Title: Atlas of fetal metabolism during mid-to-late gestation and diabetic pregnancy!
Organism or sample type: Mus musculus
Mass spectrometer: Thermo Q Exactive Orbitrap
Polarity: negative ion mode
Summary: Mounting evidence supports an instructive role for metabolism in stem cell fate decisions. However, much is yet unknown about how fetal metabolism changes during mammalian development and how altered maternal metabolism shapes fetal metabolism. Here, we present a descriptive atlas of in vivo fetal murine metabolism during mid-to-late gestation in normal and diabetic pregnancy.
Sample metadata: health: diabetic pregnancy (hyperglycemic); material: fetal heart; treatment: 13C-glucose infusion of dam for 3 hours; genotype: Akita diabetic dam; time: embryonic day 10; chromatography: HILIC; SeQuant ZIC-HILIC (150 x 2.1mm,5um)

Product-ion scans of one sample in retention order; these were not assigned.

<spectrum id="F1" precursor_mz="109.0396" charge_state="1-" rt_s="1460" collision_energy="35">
<peakList>
  <Peak moz="91.2422" height="1.00"/>
  <Peak moz="66.0698" height="0.83"/>
  <Peak moz="106.0467" height="0.72"/>
  <Peak moz="75.2174" height="0.70"/>
</peakList>
</spectrum>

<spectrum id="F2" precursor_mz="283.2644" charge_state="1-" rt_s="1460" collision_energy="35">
<peakList>
  <Peak moz="283.2643" height="1.00"/>
  <Peak moz="91.2453" height="0.01"/>
</peakList>
</spectrum>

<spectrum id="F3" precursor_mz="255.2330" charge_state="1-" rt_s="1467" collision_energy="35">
<peakList>
  <Peak moz="255.2329" height="1.00"/>
  <Peak moz="86.0597" height="0.01"/>
</peakList>
</spectrum>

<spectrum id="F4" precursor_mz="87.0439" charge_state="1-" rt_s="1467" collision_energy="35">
<peakList>
  <Peak moz="87.0440" height="1.00"/>
  <Peak moz="58.9167" height="0.04"/>
  <Peak moz="81.0156" height="0.03"/>
</peakList>
</spectrum>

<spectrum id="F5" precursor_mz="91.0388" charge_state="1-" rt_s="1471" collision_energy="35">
<peakList>
  <Peak moz="74.9895" height="1.00"/>
  <Peak moz="59.0126" height="0.26"/>
  <Peak moz="75.9609" height="0.10"/>
  <Peak moz="65.9093" height="0.10"/>
</peakList>
</spectrum>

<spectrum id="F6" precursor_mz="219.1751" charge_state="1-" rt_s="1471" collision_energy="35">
<peakList>
  <Peak moz="219.1752" height="1.00"/>
  <Peak moz="219.0875" height="0.01"/>
  <Peak moz="219.1319" height="0.01"/>
  <Peak moz="219.2517" height="0.01"/>
  <Peak moz="219.1165" height="0.01"/>
  <Peak moz="219.2733" height="0.01"/>
</peakList>
</spectrum>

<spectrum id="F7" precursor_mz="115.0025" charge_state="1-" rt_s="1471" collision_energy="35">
<peakList>
  <Peak moz="71.0126" height="1.00"/>
  <Peak moz="115.0027" height="0.10"/>
  <Peak moz="71.0490" height="0.09"/>
  <Peak moz="68.9944" height="0.07"/>
</peakList>
</spectrum>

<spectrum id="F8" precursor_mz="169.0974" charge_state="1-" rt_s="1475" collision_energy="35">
<peakList>
  <Peak moz="169.0973" height="1.00"/>
  <Peak moz="71.0123" height="0.08"/>
  <Peak moz="125.0963" height="0.05"/>
  <Peak moz="110.0655" height="0.03"/>
  <Peak moz="66.0338" height="0.03"/>
  <Peak moz="138.0891" height="0.03"/>
</peakList>
</spectrum>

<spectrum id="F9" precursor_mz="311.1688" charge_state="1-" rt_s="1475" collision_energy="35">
<peakList>
  <Peak moz="311.1688" height="1.00"/>
  <Peak moz="183.0117" height="0.06"/>
  <Peak moz="237.1239" height="0.03"/>
  <Peak moz="219.1117" height="0.02"/>
  <Peak moz="261.9775" height="0.01"/>
</peakList>
</spectrum>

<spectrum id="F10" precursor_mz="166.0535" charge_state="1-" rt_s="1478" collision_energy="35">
<peakList>
  <Peak moz="166.0534" height="1.00"/>
  <Peak moz="79.9561" height="0.32"/>
  <Peak moz="80.9639" height="0.03"/>
</peakList>
</spectrum>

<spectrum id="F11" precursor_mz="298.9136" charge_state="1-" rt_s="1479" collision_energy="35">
<peakList>
  <Peak moz="280.9032" height="1.00"/>
  <Peak moz="214.9137" height="0.22"/>
  <Peak moz="298.9135" height="0.21"/>
  <Peak moz="232.9248" height="0.12"/>
</peakList>
</spectrum>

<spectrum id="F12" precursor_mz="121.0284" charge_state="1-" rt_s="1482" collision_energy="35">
<peakList>
  <Peak moz="121.0284" height="1.00"/>
  <Peak moz="94.9918" height="0.14"/>
  <Peak moz="93.0335" height="0.07"/>
  <Peak moz="117.9479" height="0.04"/>
  <Peak moz="55.9927" height="0.03"/>
  <Peak moz="103.8857" height="0.03"/>
  <Peak moz="76.9286" height="0.03"/>
</peakList>
</spectrum>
